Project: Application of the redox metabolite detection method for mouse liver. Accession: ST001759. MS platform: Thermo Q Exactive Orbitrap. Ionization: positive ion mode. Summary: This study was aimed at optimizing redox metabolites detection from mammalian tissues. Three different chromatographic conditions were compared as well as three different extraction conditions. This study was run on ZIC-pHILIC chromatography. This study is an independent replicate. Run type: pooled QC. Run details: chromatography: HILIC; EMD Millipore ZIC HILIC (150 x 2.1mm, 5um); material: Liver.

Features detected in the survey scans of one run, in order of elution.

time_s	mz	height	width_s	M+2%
7	489.304	3.8e4	11	-
7	319.284	2.5e4	14	-
10	116.016	2.8e4	15	-
10	293.196	2.6e4	17	-
10	360.311	2.6e4	12	-
11	241.155	3.3e4	6	-
11	142.086	3.0e4	60	-
11	274.910	2.7e4	44	-
11	83.085	2.5e4	14	-
13	91.054	3.2e4	11	-
13	193.002	3.2e4	48	-
18	266.915	3.5e4	57	-
18	87.044	3.5e4	18	-
18	122.060	3.3e4	57	-
18	752.514	2.7e4	18	-
19	197.154	3.7e4	68	-
21	873.771	3.2e4	14	-
21	181.122	2.9e4	36	-
24	892.829	3.1e4	18	-
24	339.180	2.9e4	21	-
27	759.221	3.8e4	72	-
27	370.432	3.6e4	18	-
27	118.069	3.4e4	32	-
27	239.128	3.3e4	26	-
27	279.180	3.0e4	32	-
27	229.086	2.7e4	50	-
28	710.628	3.8e4	17	-
28	480.234	3.2e4	23	-
28	417.377	3.2e4	27	-
28	612.182	3.1e4	53	-
28	235.913	3.0e4	18	-
28	405.300	2.9e4	29	-
28	793.710	2.5e4	14	-
30	411.179	2.9e4	9	-
33	200.201	3.4e4	26	-
33	527.435	2.2e4	9	-
34	175.133	3.7e4	18	-
34	91.054	2.8e4	38	-
34	356.222	2.4e4	17	-
36	432.387	3.3e4	14	-
36	116.071	3.1e4	30	-
36	482.272	3.0e4	20	-
36	860.767	2.9e4	8	-
36	866.812	2.6e4	9	-
37	138.055	3.3e4	32	-
37	88.112	2.9e4	18	-
39	125.096	3.5e4	91	-
39	126.091	3.4e4	54	-
39	134.118	3.2e4	12	-
40	160.902	2.9e4	24	-
42	74.060	3.6e4	45	-
42	202.922	3.3e4	38	-
42	346.310	3.3e4	32	-
42	177.091	3.1e4	39	-
42	118.065	3.0e4	33	-
42	369.351	2.9e4	42	-
42	317.150	2.9e4	32	-
42	741.679	2.6e4	14	-
43	294.122	2.7e4	12	-
45	123.117	4.5e4	98	-
45	196.126	2.6e4	18	-
46	713.647	3.7e4	21	-
46	340.268	3.3e4	17	-
46	337.296	2.6e4	23	-
46	807.725	2.2e4	12	-
48	220.199	3.3e4	26	-
48	277.237	2.5e4	18	-
48	127.112	2.4e4	11	-
49	169.086	2.7e4	8	-
51	185.154	3.4e4	27	-
51	376.060	3.1e4	21	-
51	224.186	2.8e4	18	-
52	226.098	3.8e4	89	-
52	207.018	3.0e4	39	-
52	235.154	2.6e4	32	-
54	616.477	3.9e4	89	-
54	143.107	3.8e4	74	-
54	657.585	3.5e4	97	-
54	793.710	3.0e4	23	-
54	404.236	3.0e4	8	-
54	96.044	2.8e4	20	-
54	360.311	2.6e4	14	-
55	239.128	2.9e4	18	-
57	293.175	2.8e4	11	-
60	322.910	2.8e4	51	-
60	600.468	2.3e4	12	-
61	710.628	3.6e4	48	-
61	847.756	3.5e4	56	-
61	160.901	3.2e4	32	-
61	767.693	2.8e4	44	-
61	221.138	2.6e4	21	-
61	170.118	2.6e4	9	-
61	891.818	2.5e4	9	-
63	74.099	3.1e4	24	-
63	270.279	2.8e4	12	-
64	183.102	3.7e4	98	-
66	527.435	2.5e4	12	-
67	74.099	7.1e4	53	-
67	157.122	2.8e4	18	-
67	333.300	2.6e4	27	-
67	181.122	2.6e4	36	-
67	164.136	2.4e4	15	-
69	473.103	5.7e4	47	-
69	273.254	3.1e4	86	-
69	153.127	2.4e4	17	-
70	360.977	7.4e4	105	-
70	422.337	5.6e4	98	-
70	880.825	3.8e4	89	-
70	147.984	3.5e4	36	-
70	752.514	3.4e4	14	-
70	250.892	3.2e4	27	-
70	279.180	2.9e4	33	-
70	638.571	2.9e4	14	-
70	138.055	2.6e4	15	-
72	277.237	3.2e4	32	-
72	224.186	2.9e4	9	-
73	907.848	3.6e4	60	-
73	405.300	3.1e4	23	-
73	235.154	3.0e4	30	-
73	337.143	3.0e4	32	-
73	626.534	2.4e4	26	-
73	235.180	2.4e4	26	-
73	130.164	2.4e4	12	-
73	277.179	2.3e4	12	-
73	360.311	2.2e4	17	-
75	336.105	3.4e4	9	-
75	473.321	3.4e4	41	-
75	384.253	2.9e4	20	-
75	220.199	2.8e4	12	-
75	180.102	2.1e4	11	-
76	247.227	3.6e4	92	-
76	760.219	3.2e4	50	-
76	274.910	3.0e4	21	-
76	490.401	3.0e4	15	-
79	145.986	5.6e4	54	-
79	339.311	5.4e4	81	-
79	121.966	4.6e4	56	-
79	172.141	3.3e4	84	-
79	337.296	3.2e4	38	-
79	249.206	2.8e4	42	-
79	177.112	2.7e4	20	-
79	237.911	2.4e4	12	-
81	416.046	3.4e4	45	-
81	287.222	3.2e4	38	-
81	193.159	3.0e4	94	-
81	139.075	2.9e4	68	-
81	195.138	2.8e4	14	-
81	422.384	2.4e4	15	-
82	105.954	4.2e4	57	-
82	142.086	3.7e4	29	-
82	240.180	2.9e4	14	-
82	376.060	2.6e4	20	-
82	270.279	2.6e4	11	-
84	346.310	3.8e4	15	-
84	221.138	3.0e4	20	-
84	764.675	2.4e4	9	-
84	344.892	2.1e4	23	-
85	294.122	3.0e4	9	-
85	202.922	2.6e4	11	-
85	275.164	2.5e4	12	-
85	254.994	2.3e4	20	-
87	285.200	2.8e4	24	-
88	175.133	3.7e4	11	-
88	220.199	3.0e4	18	-
91	665.465	3.1e4	60	-
91	293.196	2.5e4	56	-
93	74.099	5.1e4	20	-
93	143.154	3.1e4	20	-
93	422.384	3.1e4	9	-
93	388.342	2.9e4	33	-
93	713.647	2.9e4	12	-
93	122.060	2.7e4	15	-
93	329.159	2.4e4	12	-
93	179.128	2.4e4	17	-
94	333.300	3.6e4	23	-
94	193.002	3.3e4	23	-
94	369.351	3.2e4	20	-
94	416.215	2.5e4	11	-
94	112.076	2.5e4	24	-
96	898.782	4.1e4	81	-
96	370.432	3.9e4	44	-
96	417.377	3.4e4	33	-
96	266.915	3.2e4	29	-
96	682.597	3.1e4	14	-
96	425.364	2.9e4	21	-
96	436.304	2.6e4	14	-
97	139.018	7.5e4	26	-
97	404.236	3.2e4	33	-
97	127.112	2.9e4	30	-
99	168.946	4.1e4	94	-
99	206.067	3.6e4	78	-
99	229.086	3.5e4	32	-
99	197.154	3.1e4	17	-
99	127.075	3.0e4	18	-
99	198.113	2.8e4	14	-
100	185.117	3.2e4	66	-
100	250.892	2.9e4	6	-
105	357.283	3.9e4	12	-
108	84.945	6.0e4	13	-
108	241.155	4.7e4	87	-
110	92.732	7.2e4	10	-
110	576.465	6.5e4	7	-
110	445.120	6.2e4	12	-
110	85.058	4.7e4	6	-
110	362.211	4.7e4	77	-
110	89.393	4.5e4	9	-
111	858.597	7.2e4	7	-
111	92.507	7.2e4	16	-
111	463.130	7.0e4	7	-
111	400.306	6.7e4	57	-
111	81.393	6.5e4	16	-
111	432.238	5.0e4	110	-
113	752.517	7.4e4	22	-
113	189.641	7.3e4	10	-
113	92.844	5.2e4	9	-
113	832.239	5.2e4	16	-
113	238.200	4.6e4	51	-
113	463.147	4.1e4	42	-
114	760.218	6.0e4	21	-
114	332.999	5.7e4	9	-
114	744.588	5.1e4	15	-
117	701.558	7.0e4	9	-
117	800.614	6.8e4	12	-
117	182.190	5.9e4	13	-
117	612.554	5.3e4	16	-
117	535.265	4.9e4	25	-
117	78.174	4.5e4	7	-
117	489.359	4.2e4	13	-
118	782.723	4.1e4	12	-
120	118.123	4.4e4	6	-
120	139.050	4.2e4	10	-
120	901.803	3.9e4	9	-
121	601.334	7.1e4	15	-
121	149.060	5.6e4	7	-
123	538.387	6.6e4	15	-
123	550.387	5.6e4	13	-
123	493.408	4.4e4	15	-
124	236.084	7.6e4	13	-
124	875.787	6.2e4	34	-
126	309.227	7.6e4	13	-
126	797.527	7.2e4	25	-
126	464.283	5.4e4	6	-
126	364.342	4.9e4	16	-
126	173.154	4.5e4	12	-
127	166.098	5.4e4	108	-
129	305.268	7.5e4	245	-
129	429.376	5.3e4	7	-
129	550.217	5.0e4	44	-
129	130.086	4.6e4	18	-
129	527.380	4.6e4	10	-
129	186.197	4.6e4	13	-
129	306.300	4.3e4	15	-
130	151.031	6.7e4	15	-
130	280.162	5.9e4	107	-
130	795.726	5.7e4	15	-
130	408.368	5.3e4	48	-
130	277.237	4.2e4	7	-
132	849.771	7.2e4	24	-
132	103.956	6.4e4	38	-
132	165.028	6.2e4	13	-
132	234.185	6.0e4	12	-
132	208.191	4.6e4	15	-
133	614.355	7.6e4	12	-
133	216.195	7.2e4	6	-
133	139.018	6.5e4	21	-
133	834.753	5.7e4	25	-
133	235.913	5.6e4	30	-
133	233.915	5.6e4	27	-
133	191.043	4.7e4	7	-
133	291.253	4.5e4	298	-
135	862.783	5.8e4	19	-
135	614.483	5.6e4	151	-
135	334.338	4.1e4	20	-
136	824.768	7.3e4	31	-
136	768.704	7.2e4	25	-
136	838.781	5.7e4	15	-
136	282.279	5.6e4	20	-
136	247.227	5.5e4	80	-
136	101.060	5.3e4	84	-
136	115.075	5.0e4	87	-
136	638.571	4.8e4	21	-
136	280.105	3.3e4	24	-
138	388.254	6.6e4	8	-
138	722.476	6.0e4	9	-
138	229.235	5.1e4	78	-
138	782.722	4.2e4	6	-
138	759.221	4.0e4	188	-
138	109.101	3.9e4	16	-
141	156.138	6.5e4	346	-
141	168.039	6.5e4	15	-
141	422.337	6.1e4	30	-
141	823.757	6.0e4	59	-
141	413.147	5.2e4	6	-
141	186.197	4.5e4	47	-
141	173.119	4.1e4	9	-
142	251.094	6.8e4	14	-
142	341.397	4.8e4	123	-
142	309.227	4.7e4	159	-
142	90.091	4.2e4	41	-
142	473.103	3.9e4	20	-
142	183.102	3.8e4	45	-
142	788.671	3.6e4	11	-
142	452.394	3.4e4	165	-
144	251.084	7.3e4	11	-
144	906.842	5.6e4	26	-
145	300.201	7.2e4	6	-
145	181.079	5.4e4	9	-
145	289.273	5.0e4	304	-
145	74.097	4.9e4	59	-
145	174.112	4.2e4	30	-
145	169.134	3.4e4	15	-
147	326.378	5.2e4	86	-
148	117.102	6.5e4	40	-
148	416.147	5.9e4	6	-
148	236.060	4.0e4	14	-
148	206.067	3.1e4	15	-
150	226.099	7.4e4	21	-
150	250.051	4.0e4	27	-
150	155.118	3.7e4	12	-
150	74.098	3.7e4	38	-
151	205.041	6.3e4	20	-
151	177.047	4.6e4	12	-
151	240.180	4.5e4	20	-
151	212.149	3.7e4	20	-
151	126.055	3.7e4	33	-
153	252.159	3.6e4	75	-
154	274.201	3.9e4	24	-
154	682.597	3.4e4	14	-
154	123.117	3.4e4	23	-
154	144.175	2.8e4	9	-
156	256.263	5.5e4	400	-
156	177.091	3.4e4	12	-
158	252.078	6.7e4	21	-
158	221.096	3.9e4	9	-
158	196.126	3.7e4	29	-
158	217.107	3.3e4	51	-
158	127.112	2.6e4	18	-
159	580.322	3.9e4	11	-
159	612.182	3.8e4	32	-
159	168.138	3.0e4	17	-
162	159.157	4.3e4	262	-
162	738.659	3.1e4	26	-
162	139.075	3.1e4	30	-
162	322.259	2.7e4	6	-
164	200.201	3.2e4	8	-
165	265.180	4.5e4	310	-
165	118.065	4.0e4	66	-
165	251.070	3.2e4	11	-
165	256.073	3.1e4	21	-
165	180.102	3.0e4	9	-
165	509.324	2.7e4	9	-
165	294.264	2.5e4	23	-
167	240.060	6.5e4	21	-
167	306.300	4.7e4	71	-
167	180.159	3.6e4	32	-
167	795.725	3.4e4	42	-
167	181.122	3.2e4	32	-
167	488.301	3.1e4	26	-
167	126.091	3.0e4	14	-
167	142.086	2.5e4	11	-
168	203.184	3.9e4	60	-
168	138.091	3.9e4	75	-
168	410.186	3.4e4	12	-
168	198.113	3.2e4	17	-
168	293.196	2.7e4	12	-
170	740.675	3.8e4	149	-
170	898.783	2.9e4	6	-
170	763.593	2.5e4	9	-
171	170.045	7.3e4	15	-
171	188.055	4.6e4	14	-
171	520.436	4.0e4	74	-
171	191.128	4.0e4	29	-
171	792.706	3.9e4	32	-
171	402.131	3.2e4	8	-
171	809.741	3.2e4	27	-
171	337.143	3.1e4	69	-
173	149.014	3.4e4	41	-
173	872.768	3.1e4	20	-
173	322.259	3.0e4	20	-
173	175.133	3.0e4	18	-
173	224.185	3.0e4	18	-
173	279.180	2.8e4	11	-
174	402.112	6.2e4	29	-
174	236.060	4.4e4	167	-
176	288.253	3.0e4	15	-
176	416.045	2.9e4	12	-
177	193.159	3.2e4	75	-
177	806.722	3.1e4	11	-
177	665.466	2.8e4	20	-
177	317.149	2.4e4	14	-
179	158.190	3.2e4	45	-
179	270.279	2.9e4	9	-
179	185.201	2.9e4	21	-
179	123.080	2.6e4	8	-
180	928.832	5.1e4	84	-
180	865.802	3.3e4	14	-
180	158.118	3.2e4	14	-
180	220.178	3.1e4	12	-
180	797.740	3.0e4	18	-
180	638.571	2.9e4	11	-
